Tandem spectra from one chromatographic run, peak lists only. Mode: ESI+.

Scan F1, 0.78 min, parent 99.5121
MAJOR (over 25%):
79.017; 87.003; 88.003; 89.006

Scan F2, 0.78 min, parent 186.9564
MAJOR (over 25%):
128.954; 145.928; 145.956; 163.002; 163.940; 165.980; 181.949
MINOR (up to 25%):
91.954; 105.931; 114.969; 120.906; 125.046; 127.082; 135.944; 136.027; 139.960; 141.956; 141.993; 146.966; 171.114; 176.059; 182.013

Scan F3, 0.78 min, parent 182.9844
MAJOR (over 25%):
97.969; 113.962; 141.958; 142.965; 143.997; 159.968
MINOR (up to 25%):
84.956; 96.935; 97.896; 98.969; 108.959; 117.863; 119.083; 141.993; 143.962; 152.022; 159.942; 161.076; 161.942; 164.108; 165.092; 181.046

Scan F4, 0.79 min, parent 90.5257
MAJOR (over 25%):
79.018; 88.022
MINOR (up to 25%):
81.005; 85.897; 88.065

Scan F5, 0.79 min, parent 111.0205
MAJOR (over 25%):
79.017; 87.004; 88.023; 96.009; 97.029; 98.009; 99.011; 100.015; 100.031; 109.015
MINOR (up to 25%):
87.938

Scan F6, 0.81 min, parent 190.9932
MAJOR (over 25%):
125.986; 149.962; 167.976; 179.082; 190.990
MINOR (up to 25%):
75.924; 84.958; 97.997; 98.956; 105.039; 105.974; 119.047; 121.973; 126.950; 131.929; 144.028; 155.104; 158.064; 166.989; 172.017; 182.971; 183.057

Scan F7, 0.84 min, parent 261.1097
MAJOR (over 25%):
97.095; 143.951; 145.940; 159.980; 160.990; 162.000; 165.995; 180.947; 181.053; 184.799; 204.817; 207.137; 214.163; 214.195; 222.055; 236.996; 245.046

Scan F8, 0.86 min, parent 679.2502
MAJOR (over 25%):
337.106; 365.137
MINOR (up to 25%):
163.073; 204.916; 248.908; 297.904; 337.155; 338.111; 338.155; 339.111; 350.030; 365.074; 366.142; 367.147; 367.186; 422.255; 451.456; 464.509; 566.900; 595.003; 637.326; 638.506

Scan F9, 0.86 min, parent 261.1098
MAJOR (over 25%):
261.114
MINOR (up to 25%):
105.031; 115.999; 127.076; 132.102; 134.109; 143.993; 154.928; 159.856; 162.008; 177.950; 197.003; 202.083; 203.035; 218.944; 221.044; 225.055; 236.987; 240.064; 243.043; 243.160; 244.163

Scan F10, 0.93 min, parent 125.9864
MAJOR (over 25%):
81.071; 83.049; 84.958; 90.023; 102.969; 108.087; 109.029; 115.037; 116.971

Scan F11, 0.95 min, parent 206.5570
MAJOR (over 25%):
105.033; 121.969; 125.993; 155.104; 160.995; 161.063; 162.010; 165.113; 179.029; 183.979; 184.076; 185.086; 187.128; 188.133; 189.105; 195.049; 197.012
MINOR (up to 25%):
96.037; 105.094; 157.171; 180.118; 205.056

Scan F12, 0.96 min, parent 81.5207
MAJOR (over 25%):
79.016

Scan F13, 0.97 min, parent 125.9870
MAJOR (over 25%):
84.960; 99.080; 115.031; 124.024; 125.986
MINOR (up to 25%):
102.991; 109.065; 109.098; 120.980

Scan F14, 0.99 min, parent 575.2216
MAJOR (over 25%):
210.167; 233.079; 261.110; 262.115; 337.106; 338.109; 356.112; 365.136; 366.143; 443.013
MINOR (up to 25%):
105.035; 233.122; 241.113; 296.082; 296.766; 313.205; 339.125; 355.291; 367.155; 368.166; 429.015; 515.370

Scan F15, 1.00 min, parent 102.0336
MAJOR (over 25%):
79.018; 88.023; 97.027
MINOR (up to 25%):
79.068; 84.958; 100.034

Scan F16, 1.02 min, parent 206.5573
MAJOR (over 25%):
105.033; 110.948; 125.984; 127.049; 128.940; 141.971; 151.968; 158.104; 159.972; 160.992; 165.123; 167.068; 167.104; 178.991; 184.006; 187.109; 187.964; 195.048; 197.015; 197.182; 203.077; 205.016

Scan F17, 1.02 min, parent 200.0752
MAJOR (over 25%):
89.058; 91.057; 107.048; 117.093; 141.988; 142.064; 155.014; 155.067; 155.114; 158.037; 159.016; 159.982; 161.008; 162.054; 165.090; 167.047; 170.083; 176.960; 177.911; 177.950; 180.920; 200.076

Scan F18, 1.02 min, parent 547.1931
MAJOR (over 25%):
337.106; 338.114
MINOR (up to 25%):
131.033; 178.997; 179.021; 189.002; 233.077; 249.034; 291.047; 328.940; 339.081; 339.106; 348.804; 365.143; 387.025; 394.031; 397.238; 448.209; 474.677; 508.196; 526.523; 528.972

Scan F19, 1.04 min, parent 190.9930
MAJOR (over 25%):
130.083; 149.967; 167.978
MINOR (up to 25%):
84.956; 87.045; 95.045; 123.973; 125.986; 131.094; 136.928; 138.986; 141.059; 143.992; 144.979; 150.004; 158.059; 167.045; 169.045; 170.212; 173.120; 173.945; 182.050

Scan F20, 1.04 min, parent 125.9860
MAJOR (over 25%):
84.959; 84.975; 109.034; 114.026
MINOR (up to 25%):
86.034; 98.062; 102.969; 115.035

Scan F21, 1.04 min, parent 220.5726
MAJOR (over 25%):
93.013; 105.035; 179.000; 197.015; 209.063
MINOR (up to 25%):
95.088; 143.994; 166.950; 167.068; 173.009; 180.947; 182.988; 185.081; 190.083; 197.078; 198.950; 200.915; 202.146; 203.040; 210.076; 215.030; 219.026

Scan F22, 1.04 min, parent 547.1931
MAJOR (over 25%):
105.041; 205.903; 233.085; 247.011; 276.949; 334.789; 337.105; 338.110; 339.011; 339.115; 365.139; 367.076; 371.092; 371.167; 379.103; 416.064; 438.106; 491.876
MINOR (up to 25%):
323.135; 381.841; 417.968; 471.482

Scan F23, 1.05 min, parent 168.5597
MAJOR (over 25%):
97.993; 98.956; 105.029; 106.015; 106.036; 108.940; 128.017; 134.010; 141.061; 141.981; 144.960; 145.008; 149.964; 156.096; 157.049; 165.965; 166.041; 167.037
MINOR (up to 25%):
145.967; 151.079

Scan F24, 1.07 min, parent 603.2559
MAJOR (over 25%):
261.112; 337.102; 365.137; 399.067; 433.069
MINOR (up to 25%):
172.096; 213.074; 231.005; 233.071; 259.098; 300.050; 334.796; 391.061; 448.934; 456.068; 458.015; 464.741; 496.880; 520.011; 547.342; 563.219; 564.371

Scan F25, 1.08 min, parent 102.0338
MAJOR (over 25%):
79.017; 88.022; 97.029
MINOR (up to 25%):
99.917; 100.031

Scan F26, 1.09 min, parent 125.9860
MAJOR (over 25%):
84.959; 93.984; 103.984; 108.982; 114.024

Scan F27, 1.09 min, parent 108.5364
MAJOR (over 25%):
88.508; 89.506; 98.512; 108.540
MINOR (up to 25%):
81.069; 90.946; 96.513; 97.027; 97.512

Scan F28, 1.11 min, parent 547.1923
MAJOR (over 25%):
233.079; 337.104; 338.108
MINOR (up to 25%):
115.005; 207.996; 234.088; 236.061; 261.038; 262.121; 263.052; 296.033; 307.144; 307.960; 339.110; 365.137; 374.991; 380.924; 418.793; 471.567; 485.046; 519.004; 530.449

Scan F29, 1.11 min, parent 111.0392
MAJOR (over 25%):
79.016; 87.001; 88.026; 99.016; 106.032

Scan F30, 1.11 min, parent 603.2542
MAJOR (over 25%):
261.108; 365.137
MINOR (up to 25%):
186.050; 196.972; 211.070; 234.965; 319.030; 338.108; 368.326; 401.039; 434.068; 435.840; 443.264; 470.019; 471.058; 478.722; 500.093; 510.025; 530.119; 531.466; 580.007; 584.108

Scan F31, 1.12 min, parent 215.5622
MAJOR (over 25%):
114.050; 125.064; 125.984; 134.010; 139.075; 149.938; 160.992; 166.082; 173.104; 174.992; 178.999; 184.119; 188.925; 189.042; 191.948; 192.023; 192.092; 197.005; 197.109; 198.885; 198.966; 200.079

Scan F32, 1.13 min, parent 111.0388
MAJOR (over 25%):
77.996; 79.018; 88.023; 97.029; 98.034; 99.016; 100.013; 101.027
MINOR (up to 25%):
79.881

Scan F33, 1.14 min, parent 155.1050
MAJOR (over 25%):
98.975; 106.875; 109.065; 109.101; 113.060; 113.963; 119.086; 130.081; 131.030; 132.008; 132.033; 132.979; 136.073; 137.016; 137.098; 140.047; 143.046; 155.109
MINOR (up to 25%):
105.135

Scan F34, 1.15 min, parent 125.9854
MAJOR (over 25%):
84.959; 89.942; 92.019; 93.980; 125.982
MINOR (up to 25%):
102.965; 109.067; 112.870; 124.054

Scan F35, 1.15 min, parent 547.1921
MAJOR (over 25%):
160.990; 206.093; 233.080; 261.109; 337.103; 338.108; 413.998
MINOR (up to 25%):
105.035; 165.967; 221.046; 335.090; 337.135; 339.135; 347.145; 365.146; 451.181; 466.941; 470.053; 473.274; 481.981; 497.668; 545.017

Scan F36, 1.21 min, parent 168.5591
MAJOR (over 25%):
85.964; 91.051; 93.033; 98.970; 105.031; 121.070; 126.955; 126.962; 128.017; 132.013; 136.055; 136.956; 139.054; 139.979; 140.985; 141.051; 144.957; 148.071; 150.008; 150.025; 151.951; 158.050

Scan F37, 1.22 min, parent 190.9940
MAJOR (over 25%):
130.084; 139.982; 143.997; 167.977; 190.992
MINOR (up to 25%):
103.017; 117.029; 119.048; 123.047; 123.962; 125.989; 148.096; 148.967; 149.967; 151.951; 155.074; 166.979; 168.975; 169.977; 176.041; 177.090; 180.127

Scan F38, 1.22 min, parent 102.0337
MAJOR (over 25%):
79.018; 88.021; 97.032
MINOR (up to 25%):
84.964; 91.026; 91.125; 97.086; 99.076; 99.893; 100.033

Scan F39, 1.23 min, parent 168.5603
MAJOR (over 25%):
95.088; 98.950; 98.968; 102.967; 105.033; 112.993; 114.096; 121.978; 122.017; 126.957; 128.020; 128.945; 133.022; 134.935; 137.059; 144.964; 145.001; 149.965; 151.033; 151.114; 155.982; 166.026

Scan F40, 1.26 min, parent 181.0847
MAJOR (over 25%):
97.968; 105.031; 106.036; 110.018; 123.046; 125.058; 126.050; 141.960; 143.996; 150.045; 157.051; 157.977; 157.997; 159.971; 167.046; 170.023; 181.081
MINOR (up to 25%):
98.910; 140.980; 144.993; 155.069; 162.997

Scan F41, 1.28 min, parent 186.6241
MAJOR (over 25%):
84.958; 85.864; 97.969; 115.975; 123.080; 125.018; 127.091; 137.021; 143.959; 144.099; 145.106; 146.064; 147.028; 147.057; 153.033; 156.049; 156.073; 157.994; 163.970; 165.039; 178.070; 181.946

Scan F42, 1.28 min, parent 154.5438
MAJOR (over 25%):
83.087; 94.954; 95.047; 95.084; 97.995; 101.135; 105.035; 109.101; 111.084; 119.083; 126.060; 128.104; 135.094; 135.944; 141.978; 142.059; 145.013; 149.984; 151.034; 153.031
MINOR (up to 25%):
128.990

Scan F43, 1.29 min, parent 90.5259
MAJOR (over 25%):
79.022; 88.023; 90.525
MINOR (up to 25%):
88.498; 88.713

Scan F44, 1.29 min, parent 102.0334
MAJOR (over 25%):
79.017; 88.024; 97.029
MINOR (up to 25%):
78.979; 80.016; 84.960; 91.028; 97.080; 98.030; 100.019; 100.039

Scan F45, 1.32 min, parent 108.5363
MAJOR (over 25%):
86.030; 87.004; 96.015; 97.027

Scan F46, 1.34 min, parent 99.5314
MAJOR (over 25%):
79.016; 97.026; 98.024
MINOR (up to 25%):
80.073; 89.940; 91.041

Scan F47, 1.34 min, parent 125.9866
MAJOR (over 25%):
84.961; 85.028; 102.968; 107.060; 114.028
MINOR (up to 25%):
104.055

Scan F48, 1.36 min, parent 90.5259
MAJOR (over 25%):
79.018; 86.997; 88.023
MINOR (up to 25%):
81.096; 88.059; 88.100

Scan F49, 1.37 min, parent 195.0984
MAJOR (over 25%):
109.031; 133.082; 135.083; 146.077; 149.969; 151.062; 153.952; 155.037; 163.068; 165.982; 166.064; 195.097
MINOR (up to 25%):
138.979; 176.933; 190.964

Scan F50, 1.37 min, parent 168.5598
MAJOR (over 25%):
89.062; 91.903; 104.905; 106.036; 110.009; 110.034; 115.999; 116.969; 121.969; 122.019; 124.046; 126.962; 141.976; 143.997; 144.959; 146.024; 149.966; 152.930; 162.013; 165.986; 166.062; 167.009

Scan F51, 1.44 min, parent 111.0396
MAJOR (over 25%):
88.024; 97.029
MINOR (up to 25%):
83.009

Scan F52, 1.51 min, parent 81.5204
MAJOR (over 25%):
79.019; 79.519
MINOR (up to 25%):
79.064

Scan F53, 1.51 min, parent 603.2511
MAJOR (over 25%):
211.067; 225.022; 258.839; 261.112; 285.860; 335.007; 365.133; 475.544; 503.531; 519.371; 558.975
MINOR (up to 25%):
105.035; 162.986; 227.162; 264.774; 285.067; 292.932; 345.359; 367.151; 406.256; 557.293; 573.194

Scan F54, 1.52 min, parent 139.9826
MAJOR (over 25%):
139.982
MINOR (up to 25%):
82.031; 93.031; 95.049; 95.084; 97.056; 97.989; 109.040; 111.045; 113.050; 115.041; 116.003; 116.963; 121.039; 121.969; 126.876; 126.961

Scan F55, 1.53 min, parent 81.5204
MAJOR (over 25%):
79.019

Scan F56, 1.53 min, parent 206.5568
MAJOR (over 25%):
94.075; 98.060; 105.033; 149.053; 149.089; 164.001; 178.997; 183.004; 186.900; 195.046; 197.008; 204.051
MINOR (up to 25%):
88.046; 126.134; 160.992; 179.162

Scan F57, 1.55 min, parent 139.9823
MAJOR (over 25%):
98.959; 139.981
MINOR (up to 25%):
80.943; 82.026; 84.955; 93.033; 97.060; 98.999; 105.072; 109.042; 111.013; 111.046; 115.973; 116.050; 116.968; 116.988; 118.046; 121.969; 126.959; 130.051; 138.047

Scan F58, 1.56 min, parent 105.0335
MAJOR (over 25%):
84.960; 90.020; 95.040; 105.035
MINOR (up to 25%):
86.964

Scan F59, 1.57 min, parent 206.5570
MAJOR (over 25%):
105.033; 106.039; 124.030; 130.008; 132.086; 162.064; 164.967; 164.993; 170.122; 178.970; 178.999; 184.981; 185.053; 185.996; 195.053; 195.135; 204.053
MINOR (up to 25%):
88.950; 125.985; 163.111; 188.038; 188.076

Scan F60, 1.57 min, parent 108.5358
MAJOR (over 25%):
84.234; 97.515; 98.013; 98.511
MINOR (up to 25%):
105.801

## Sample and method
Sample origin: Homo sapiens
Acquired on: maXis (Bruker Daltonics maXis series)
Preparation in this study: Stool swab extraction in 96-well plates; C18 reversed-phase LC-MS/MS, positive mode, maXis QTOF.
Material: human stool
Data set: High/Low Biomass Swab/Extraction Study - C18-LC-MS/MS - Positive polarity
